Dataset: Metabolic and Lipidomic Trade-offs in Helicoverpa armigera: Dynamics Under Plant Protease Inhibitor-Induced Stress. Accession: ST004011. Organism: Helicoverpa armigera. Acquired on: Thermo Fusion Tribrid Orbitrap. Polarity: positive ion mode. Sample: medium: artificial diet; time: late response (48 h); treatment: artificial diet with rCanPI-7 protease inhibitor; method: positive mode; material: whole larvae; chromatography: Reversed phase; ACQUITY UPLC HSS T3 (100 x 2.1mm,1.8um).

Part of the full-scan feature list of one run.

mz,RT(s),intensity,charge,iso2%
724.683,855,1.3e5,-,-
263.237,855,7.4e4,-,-
823.680,856,1.1e6,1,-
821.734,856,1.1e6,-,-
893.748,856,3.9e5,-,-
223.198,856,1.9e5,-,-
684.650,858,5.3e5,-,-
211.184,858,3.1e5,-,-
203.085,860,8.8e5,-,-
463.146,860,7.5e5,-,-
888.861,860,5.7e5,-,-
920.771,860,5.2e5,-,-
870.706,862,8.0e5,-,-
754.693,862,3.7e5,-,-
217.938,862,1.8e5,-,-
224.195,863,1.2e6,-,-
224.442,863,1.1e6,-,-
969.714,863,8.8e5,1,-
958.787,863,8.6e5,1,-
224.445,863,8.2e5,-,-
917.701,863,7.7e5,1,-
880.747,863,6.2e5,-,-
755.696,863,5.3e5,-,-
577.520,863,3.4e5,-,-
217.687,863,2.9e5,-,-
896.690,865,1.1e6,-,-
922.786,865,1.0e6,-,-
880.798,865,9.9e5,1,-
1034.851,865,4.3e5,1,-
224.317,865,2.3e5,-,-
960.860,867,4.1e5,-,-
784.586,867,3.7e5,-,-
932.828,869,1.2e6,1,-
837.695,870,4.2e5,-,-
855.746,875,1.1e6,-,-
218.445,875,8.6e5,-,-
872.679,875,6.3e5,-,-
1010.851,875,5.0e5,-,-
934.786,877,8.2e5,1,-
224.945,879,1.1e6,-,-
218.442,879,9.5e5,-,-
881.761,879,8.5e5,-,-
600.507,879,8.5e5,-,-
880.467,879,8.5e5,-,-
961.805,879,7.7e5,-,-
221.408,879,3.6e5,-,-
898.704,881,1.2e6,-,-
218.195,881,1.1e6,-,-
224.949,881,7.9e5,-,-
960.802,882,7.0e5,-,-
782.724,882,5.6e5,-,-
972.860,884,5.9e5,-,-
865.727,886,9.4e5,-,-
948.858,889,8.3e5,-,-
212.194,889,3.0e5,-,-
874.694,891,1.1e6,-,-
874.894,891,7.1e5,-,-
212.192,891,3.8e5,-,-
908.874,892,5.4e5,-,-
202.078,894,1.2e6,-,-
875.710,894,1.1e6,-,-
857.761,894,1.0e6,-,-
905.816,894,9.9e5,-,-
936.803,894,9.5e5,1,-
218.949,894,8.9e5,-,-
901.737,894,8.7e5,-,-
225.199,896,1.1e6,-,-
929.824,896,7.2e5,-,-
225.450,896,5.7e5,-,-
810.756,901,8.9e5,1,-
604.539,904,1.2e6,-,-
219.453,906,6.0e5,-,-
551.504,906,4.8e5,-,-
902.870,908,1.1e6,-,-
219.202,908,1.1e6,-,-
877.870,908,9.3e5,-,-
219.449,908,9.3e5,-,-
938.818,908,7.7e5,-,-
1014.884,908,4.5e5,-,-
850.835,909,8.2e5,-,-
225.957,909,2.6e5,-,-
902.749,911,7.1e5,-,-
225.703,911,4.9e5,-,-
225.954,911,3.5e5,-,-
225.706,911,3.0e5,-,-
212.949,911,2.1e5,-,-
954.849,913,1.1e6,1,-
884.551,913,5.3e5,-,-
869.155,913,4.4e5,-,-
212.695,913,3.4e5,-,-
965.837,915,3.3e5,-,-
839.789,916,6.8e5,-,-
949.745,916,4.1e5,-,-
904.879,922,6.2e5,-,-
878.766,923,1.1e6,1,-
878.881,923,6.0e5,-,-
605.551,923,4.5e5,-,-
904.901,923,4.5e5,-,-
219.706,923,2.8e5,-,-
968.863,923,2.6e5,1,-
226.210,923,2.4e5,-,-
219.703,925,4.3e5,-,-
877.741,925,4.2e5,-,-
896.774,925,3.6e5,-,-
905.765,925,3.5e5,-,-
226.206,925,3.3e5,-,-
896.816,925,3.2e5,-,-
606.554,925,2.9e5,-,-
855.810,925,2.9e5,-,-
871.143,925,2.8e5,-,-
977.777,925,2.8e5,-,-
912.960,925,2.7e5,-,-
579.535,925,2.5e5,-,-
967.855,925,2.2e5,-,-
858.760,925,1.7e5,-,-
878.856,927,8.0e5,-,-
950.747,927,2.7e5,-,-
1154.015,927,2.6e5,-,-
886.594,927,2.6e5,-,-
976.891,927,2.1e5,-,-
226.457,927,1.8e5,-,-
438.379,927,1.6e5,-,-
232.711,927,1.2e5,-,-
496.421,927,1.0e5,-,-
219.954,928,2.0e5,-,-
886.824,930,7.8e5,1,-
982.883,930,6.7e5,1,-
961.822,930,3.9e5,1,-
1087.002,930,3.2e5,-,-
1016.896,930,2.4e5,-,-
1005.927,930,1.6e5,-,-
951.759,932,2.2e5,-,-
935.804,935,1.0e6,1,-
923.805,935,5.8e5,1,-
904.780,935,5.5e5,-,-
897.792,935,3.9e5,-,-
895.773,935,2.4e5,-,-
930.794,935,2.2e5,-,-
856.814,935,1.8e5,1,-
899.750,935,1.6e5,-,-
816.649,935,1.6e5,-,-
869.758,935,1.5e5,-,-
665.461,935,8.4e4,-,-
888.839,937,7.7e5,1,-
997.896,937,9.7e4,-,-
429.373,937,6.9e4,-,-
870.696,939,9.0e5,1,-
338.342,939,6.8e5,-,-
862.824,939,2.1e5,1,21
925.763,939,1.8e5,-,-
949.821,939,1.3e5,1,-
1101.016,939,1.1e5,1,-
1129.011,939,1.0e5,1,-
933.794,939,9.7e4,-,-
996.896,939,8.5e4,-,-
968.751,939,8.0e4,-,-
858.696,939,5.8e4,-,-
1010.912,941,1.0e6,1,31
913.811,941,6.3e5,-,-
1155.026,941,2.3e5,1,-
1181.043,941,1.6e5,1,-
979.789,941,1.6e5,1,-
1005.806,941,1.4e5,-,-
975.835,941,1.2e5,-,-
928.783,941,1.0e5,-,-
233.214,941,9.7e4,-,-
937.879,941,8.1e4,-,-
836.808,941,7.2e4,-,-
732.611,941,6.2e4,-,-
527.435,941,5.4e4,-,-
898.736,941,4.3e4,-,-
1089.016,943,2.0e5,-,-
1070.944,943,7.8e4,-,-
233.218,943,6.5e4,-,-
394.353,943,6.5e4,-,-
628.501,943,4.6e4,-,-
1115.032,944,7.1e4,1,-
239.718,944,5.0e4,-,-
832.813,946,1.7e5,-,-
1006.811,946,1.3e5,-,-
988.908,946,9.6e4,-,-
932.794,946,9.4e4,-,-
735.760,946,7.5e4,1,-
1103.031,946,6.1e4,-,-
893.796,946,5.8e4,-,-
1016.871,946,5.3e4,-,-
759.639,946,4.4e4,-,-
989.852,948,5.6e5,1,-
914.854,948,4.1e5,1,-
953.795,948,1.5e5,-,-
828.685,948,9.6e4,1,-
512.416,948,7.6e4,-,-
1015.868,948,5.0e4,-,-
969.764,948,4.5e4,-,-
842.665,950,7.4e4,-,-
265.180,950,6.0e4,-,-
925.821,952,5.1e5,1,-
858.829,952,1.3e5,1,-
833.816,952,9.6e4,-,-
1183.054,952,7.5e4,1,-
1131.024,952,6.5e4,1,-
951.836,953,6.0e5,1,-
998.912,953,5.5e5,1,-
977.852,953,5.2e5,1,-
927.780,953,1.6e5,-,-
1157.038,953,1.1e5,1,-
1003.867,953,1.0e5,1,-
954.798,953,9.4e4,-,-
979.812,953,9.3e4,-,-
452.395,953,6.5e4,-,-
967.811,953,5.4e4,1,-
1025.927,953,5.0e4,-,-
976.912,953,4.4e4,-,-
890.853,955,2.5e5,1,-
916.870,955,2.5e5,1,-
1017.883,955,2.3e5,1,-
895.811,955,4.4e4,-,-
922.829,955,4.4e4,-,-
864.839,957,6.4e4,1,-
276.196,957,5.6e4,-,-
271.227,957,5.4e4,-,-
935.939,959,6.8e4,-,-
1072.960,959,4.8e4,-,-
1015.935,961,1.9e5,-,-
1038.945,961,8.6e4,1,59
1033.838,961,7.0e4,1,-
911.874,961,6.9e4,-,-
1059.855,961,6.7e4,-,-
1098.976,961,6.5e4,1,-
408.369,961,5.7e4,-,-
233.718,961,4.7e4,-,-
483.409,961,4.4e4,-,-
240.222,961,4.4e4,-,-
981.826,963,2.1e5,1,29
955.811,963,1.8e5,1,32
960.838,963,1.3e5,-,-
1007.845,966,1.4e5,1,-
860.844,968,1.3e5,1,-
969.826,968,6.3e4,1,-
1000.928,970,7.8e5,1,-
953.852,970,5.4e5,1,22
979.868,970,4.6e5,1,-
923.885,970,2.7e5,1,-
1005.883,970,1.6e5,1,-
391.284,970,1.6e5,1,-
339.345,970,1.4e5,-,-
566.571,970,7.8e4,-,-
995.842,970,6.1e4,-,-
419.316,970,5.3e4,-,-
1026.944,972,2.4e5,1,-
353.232,972,9.8e4,-,-
548.504,972,5.2e4,-,-
1031.900,972,4.4e4,1,-
918.882,975,6.3e4,-,-
993.883,977,9.5e5,1,23
664.458,977,3.5e5,-,-
1019.899,977,2.5e5,1,-
983.842,977,2.2e5,1,26
992.939,977,6.3e4,-,-
846.756,979,1.1e5,-,-
880.746,981,2.4e5,-,-
897.775,981,1.4e5,-,-
1009.858,981,1.1e5,1,30
927.813,981,5.4e4,-,-
1040.960,983,3.3e5,1,-
384.347,983,2.1e5,-,-
1045.915,983,6.6e4,1,-
862.860,986,9.5e5,1,20
976.928,988,8.1e5,1,25
1002.944,988,4.6e5,1,-
1028.959,988,2.2e5,1,-
981.883,988,2.0e5,1,23
1007.899,988,1.4e5,1,-
1054.975,988,6.7e4,1,-
1033.915,988,5.7e4,1,-
674.775,988,5.0e4,-,-
536.803,988,4.9e4,-,-
888.876,988,4.8e4,1,-
526.432,990,1.2e5,-,-
478.844,992,9.3e4,-,-
877.727,996,1.6e5,-,-
903.742,996,1.4e5,-,-
1195.126,996,6.0e4,1,-
742.763,997,5.1e4,-,-
1016.959,999,5.9e5,1,-
991.947,999,5.9e5,1,8
872.712,999,4.0e5,1,-
1042.975,999,2.4e5,1,-
1021.915,999,1.5e5,1,-
996.902,999,1.5e5,1,-
565.567,1001,1.8e5,-,-
1047.930,1001,8.5e4,1,-
604.790,1001,6.0e4,-,-
810.751,1001,5.0e4,-,-
1068.991,1003,6.7e4,1,-
606.787,1003,4.3e4,-,-
906.762,1007,1.0e5,-,-
901.727,1007,5.4e4,-,-
890.891,1008,1.7e5,1,-
1030.975,1008,1.1e5,1,-
1056.991,1008,7.4e4,1,-
480.841,1008,6.4e4,-,-
672.778,1008,5.1e4,-,-
1004.960,1010,1.8e5,1,31
1009.915,1010,7.3e4,-,-
1083.006,1010,6.3e4,1,40
410.856,1012,1.2e5,-,-
616.816,1012,9.5e4,-,-
874.720,1012,7.5e4,-,-
853.727,1012,6.5e4,1,-
407.333,1014,8.5e4,-,-
708.496,1014,7.3e4,-,-
740.766,1018,5.1e4,-,-
1097.022,1019,6.7e4,1,-
1023.926,1019,5.8e4,1,-
1018.975,1021,2.0e5,1,27
1044.990,1023,1.2e5,1,30
1071.006,1023,8.1e4,1,-
538.539,1023,5.8e4,-,-
899.731,1023,5.5e4,-,-
684.804,1025,7.8e4,-,-
424.364,1027,5.6e4,-,-
413.266,1029,1.5e5,-,-
537.536,1029,1.4e5,-,-
707.492,1029,1.4e5,-,-
546.832,1029,1.2e5,-,-
876.742,1029,4.7e4,-,-
898.728,1030,9.6e4,-,-
686.440,1030,6.9e4,-,-
1086.025,1030,5.9e4,1,-
1085.022,1030,5.3e4,-,-
502.317,1034,1.6e5,-,-
1059.006,1034,9.9e4,1,-
412.853,1034,7.7e4,-,-
1111.038,1034,6.7e4,1,-
1099.037,1034,5.6e4,1,-
1032.991,1034,4.7e4,1,-
548.829,1036,7.0e4,-,-
406.329,1038,3.2e5,-,-
685.436,1042,1.4e5,-,-
818.782,1042,1.1e5,-,-
682.807,1044,1.2e5,-,-
820.779,1045,7.7e4,-,-
587.549,1045,5.1e4,-,-
750.794,1047,1.3e5,-,-
891.784,1047,4.7e4,-,-
946.725,1047,4.5e4,-,-
886.769,1049,9.4e4,1,-
954.757,1049,9.1e4,-,-
614.819,1051,1.3e5,-,-
254.173,1051,4.3e4,-,-
752.791,1053,7.9e4,-,-
1022.745,1053,7.5e4,-,-
1092.730,1053,5.2e4,-,-
559.518,1053,4.4e4,1,-
888.767,1055,7.2e4,-,-
956.754,1056,6.8e4,-,-
1158.719,1056,6.7e4,1,69
621.394,1058,1.1e5,2,-
1090.732,1058,7.2e4,1,-
1024.742,1058,5.9e4,-,-
599.882,1060,8.6e4,-,-
643.407,1060,7.2e4,2,-
795.816,1060,5.7e4,-,-
665.420,1062,4.6e4,2,-
